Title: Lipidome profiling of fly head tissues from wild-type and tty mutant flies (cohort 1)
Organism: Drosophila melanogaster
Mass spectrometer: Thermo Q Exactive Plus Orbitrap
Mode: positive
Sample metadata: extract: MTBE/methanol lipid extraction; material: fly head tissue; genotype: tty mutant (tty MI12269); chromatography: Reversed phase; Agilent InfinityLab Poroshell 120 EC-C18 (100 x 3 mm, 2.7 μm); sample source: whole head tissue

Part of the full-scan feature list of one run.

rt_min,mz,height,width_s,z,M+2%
13.94,417.449,9.0e4,7,-,-
13.94,430.259,7.7e4,3,-,-
13.95,535.473,6.1e5,8,1,-
13.95,339.289,4.5e5,12,-,-
13.95,727.547,2.0e5,13,-,-
13.95,566.486,1.9e5,12,-,-
13.95,644.489,1.5e5,11,-,-
13.95,364.233,9.0e4,10,-,-
13.96,705.590,2.0e5,8,-,-
13.96,601.498,9.8e4,3,-,-
13.96,579.510,9.0e4,4,-,-
13.96,553.483,2.7e5,12,1,-
13.96,706.595,1.5e5,10,-,-
13.96,680.551,1.4e5,11,-,-
13.96,814.622,1.3e5,5,-,-
13.96,803.627,1.0e5,5,-,-
13.96,748.611,8.0e4,12,-,-
13.97,584.562,2.5e5,13,1,-
13.97,598.541,1.2e5,10,-,-
13.98,765.609,6.0e5,10,-,-
13.98,572.516,5.0e5,12,1,-
13.98,337.346,1.6e5,9,-,-
13.98,578.551,1.2e5,7,-,-
13.98,549.479,1.1e5,3,-,-
13.98,587.529,1.0e5,3,-,-
13.99,652.588,1.5e5,13,-,-
13.99,831.640,7.1e4,4,-,-
14.00,815.664,5.4e5,9,-,-
14.00,636.557,1.8e5,4,-,-
14.00,768.541,1.7e5,6,-,-
14.00,338.277,1.2e5,8,-,-
14.00,620.525,8.4e4,4,-,-
14.00,434.014,8.0e4,3,-,-
14.01,747.608,3.2e5,10,-,-
14.01,591.499,2.8e5,9,1,-
14.01,691.564,2.6e5,6,-,-
14.01,613.481,2.0e5,9,1,-
14.01,780.552,1.6e5,9,-,-
14.01,609.471,1.4e5,10,-,-
14.01,583.550,1.4e5,4,-,-
